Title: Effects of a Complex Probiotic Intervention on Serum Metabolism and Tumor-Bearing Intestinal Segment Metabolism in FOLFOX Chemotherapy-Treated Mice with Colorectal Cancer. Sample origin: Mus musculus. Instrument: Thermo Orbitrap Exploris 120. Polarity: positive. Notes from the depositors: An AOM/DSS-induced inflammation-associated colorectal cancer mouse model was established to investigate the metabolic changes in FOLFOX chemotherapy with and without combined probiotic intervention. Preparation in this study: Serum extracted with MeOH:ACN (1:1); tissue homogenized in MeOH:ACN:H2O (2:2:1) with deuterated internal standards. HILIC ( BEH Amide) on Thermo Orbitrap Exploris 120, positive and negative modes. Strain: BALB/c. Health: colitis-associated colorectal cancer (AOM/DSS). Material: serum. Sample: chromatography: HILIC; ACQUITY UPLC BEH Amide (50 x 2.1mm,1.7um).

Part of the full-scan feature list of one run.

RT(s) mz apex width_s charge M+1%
6 74.099 1.4e5 9 - -
10 74.094 1.4e5 8 - -
12 133.052 4.3e5 2 - -
12 163.050 7.7e4 2 - -
13 335.022 9.8e5 5 - -
13 527.258 2.0e5 2 - -
13 214.015 5.5e4 4 - -
15 151.087 9.9e5 4 - -
15 110.060 8.9e5 2 - -
15 970.784 2.6e6 3 1 60
15 758.222 2.2e6 3 1 72
15 942.755 1.8e6 3 - -
15 812.655 1.8e6 3 - -
15 994.784 1.7e6 3 1 61
15 708.142 1.6e6 3 - -
15 832.241 1.5e6 3 - -
15 868.740 1.1e6 3 - -
15 844.740 1.0e6 3 - -
15 892.740 1.0e6 3 - -
16 367.336 2.6e6 3 1 29
16 383.331 2.6e6 3 - -
16 1014.788 2.5e6 3 - -
16 383.367 2.5e6 3 - -
16 604.461 2.3e6 3 - -
16 339.290 2.0e6 3 - -
16 672.343 1.9e6 2 - -
16 647.459 1.8e6 3 - -
16 618.477 1.7e6 3 - -
16 846.755 1.6e6 3 1 60
16 337.274 1.4e6 3 - -
16 848.770 1.1e6 3 1 70
16 427.357 9.8e5 3 - -
16 614.483 8.3e5 3 - -
16 447.382 7.9e5 3 - -
16 99.092 7.2e5 9 - -
16 295.228 4.7e5 3 - -
17 319.300 2.7e6 2 - -
17 397.380 2.1e6 3 - -
17 395.365 1.4e6 3 - -
17 584.472 4.2e5 7 - -
17 326.254 1.7e6 3 - -
17 237.149 8.4e5 5 - -
18 370.280 1.3e6 3 - -
18 312.238 1.2e6 5 - -
18 706.538 7.4e5 5 - -
18 740.519 6.9e5 5 - -
19 764.603 2.0e6 3 - -
19 826.623 1.6e6 2 - -
19 748.581 1.5e6 3 - -
19 87.510 1.4e6 2 - -
19 856.583 1.3e6 3 - -
19 840.643 1.2e6 3 - -
19 90.403 1.2e6 2 - -
19 737.577 1.0e6 2 - -
19 81.731 8.6e5 3 - -
19 786.675 2.7e6 3 - -
19 720.589 2.4e6 3 - -
19 87.625 1.7e6 3 - -
19 726.540 9.0e5 2 - -
19 852.682 7.4e5 3 - -
19 802.669 7.3e5 3 - -
19 850.565 7.0e5 5 - -
19 149.023 5.5e5 17 - -
20 780.589 2.4e6 5 1 46
20 730.575 1.4e6 4 - -
20 728.559 1.1e6 3 - -
20 803.602 9.6e5 3 - -
20 273.167 8.4e5 4 - -
20 90.410 8.0e5 3 - -
20 140.002 7.3e5 3 - -
20 870.695 5.3e5 3 - -
20 90.521 3.8e5 3 - -
21 799.670 2.3e6 3 - -
21 785.655 2.1e6 3 - -
21 731.608 1.9e6 3 1 47
21 259.151 1.5e6 4 - -
21 729.594 1.1e6 3 - -
21 901.805 8.3e5 3 - -
21 83.060 7.8e5 12 - -
21 757.624 6.4e5 3 - -
21 140.118 5.4e5 5 - -
21 186.149 3.8e5 3 - -
21 90.186 3.7e5 3 - -
21 78.175 3.6e5 3 - -
21 435.394 3.5e5 3 - -
21 294.242 2.7e5 3 - -
21 172.133 1.4e6 7 - -
21 701.559 7.8e5 3 - -
21 347.221 6.7e5 3 - -
21 122.081 6.2e5 13 - -
21 90.091 5.9e5 15 - -
21 876.798 4.8e5 3 - -
21 702.214 3.9e5 6 - -
21 275.125 3.8e5 4 - -
21 128.071 1.7e5 3 - -
22 193.143 7.8e5 4 - -
22 97.076 2.5e5 13 - -
22 629.196 2.5e5 3 - -
22 704.212 2.3e5 3 - -
23 346.168 2.6e6 3 - -
23 184.060 2.3e6 3 - -
23 316.145 1.0e6 3 - -
23 356.264 6.5e5 6 - -
23 314.129 5.7e5 3 - -
23 339.238 4.9e5 4 - -
23 99.055 4.7e5 13 - -
23 349.201 4.1e5 3 - -
23 132.102 3.7e5 13 - -
23 293.129 3.3e5 3 - -
23 72.081 3.2e5 13 - -
23 104.071 2.5e5 11 - -
23 199.169 2.4e5 3 - -
23 496.421 2.2e5 3 - -
23 255.065 2.8e6 3 - -
23 245.136 2.1e6 4 - -
23 179.128 1.9e6 3 - -
23 347.258 1.4e6 3 - -
23 298.222 1.4e6 4 - -
23 381.311 9.1e5 3 - -
23 114.066 8.6e5 7 - -
23 103.075 8.1e5 3 - -
23 137.071 7.2e5 3 - -
23 144.081 6.5e5 3 - -
23 229.191 5.6e5 2 - -
23 168.069 5.4e5 3 - -
23 148.039 5.0e5 4 - -
23 147.102 4.3e5 5 - -
23 466.353 4.2e5 3 - -
23 570.458 4.1e5 11 - -
23 147.055 3.9e5 3 - -
23 154.065 3.8e5 3 - -
23 614.484 3.8e5 6 - -
23 132.044 3.6e5 3 - -
23 658.511 3.2e5 11 - -
23 144.102 3.1e5 7 - -
23 628.500 2.7e5 13 - -
24 325.216 2.7e6 2 - -
24 357.183 2.6e6 2 - -
24 117.102 2.6e6 3 - -
24 283.206 2.4e6 2 - -
24 345.243 2.3e6 3 - -
24 165.091 2.2e6 2 - -
24 88.076 1.7e6 12 - -
24 315.161 1.7e6 2 - -
24 342.249 1.4e6 2 - -
24 220.108 1.3e6 5 - -
24 284.207 1.3e6 3 - -
24 146.060 1.3e6 3 - -
24 219.076 1.2e6 5 - -
24 172.087 1.2e6 11 - -
24 157.076 1.2e6 5 - -
24 114.091 1.1e6 4 - -
24 174.068 7.2e5 3 - -
24 159.092 6.9e5 5 - -
24 381.182 6.8e5 3 - -
24 329.248 5.9e5 3 - -
24 113.107 4.7e5 3 - -
24 149.071 3.4e5 9 - -
24 332.139 2.8e5 4 - -
24 156.068 2.7e5 3 - -
24 482.405 2.6e5 6 - -
24 176.071 2.3e5 8 - -
24 369.351 2.1e5 4 - -
25 221.092 2.8e6 5 - -
25 277.216 2.5e6 3 - -
25 295.227 2.5e6 3 - -
25 172.063 2.4e6 3 - -
25 317.211 2.4e6 4 - -
25 741.527 9.0e5 5 - -
25 742.538 8.6e5 3 - -
25 768.553 7.7e5 5 - -
25 174.055 7.0e5 3 - -
25 125.071 6.2e5 5 - -
25 345.135 4.2e5 8 - -
25 226.165 3.3e5 3 - -
25 290.129 2.4e5 5 - -
25 89.071 2.5e6 2 - -
25 231.120 1.9e6 2 - -
25 99.092 1.8e6 7 - -
25 253.165 1.6e6 3 - -
25 627.535 1.6e6 3 - -
25 165.112 1.6e6 2 - -
25 351.217 1.6e6 3 - -
25 279.232 1.4e6 3 - -
25 359.150 1.2e6 3 - -
25 185.071 9.3e5 4 - -
25 174.149 9.3e5 2 - -
25 254.196 7.9e5 2 - -
25 329.140 6.3e5 5 - -
25 907.530 5.3e5 3 - -
25 884.566 3.7e5 6 - -
25 333.206 3.7e5 4 - -
25 905.588 3.6e5 3 - -
25 347.150 3.4e5 5 - -
25 292.227 2.1e5 3 - -
25 98.071 1.8e5 7 - -
26 359.219 2.2e6 3 - -
26 335.222 1.8e6 3 - -
26 325.145 1.7e6 3 - -
26 725.522 1.6e6 2 - -
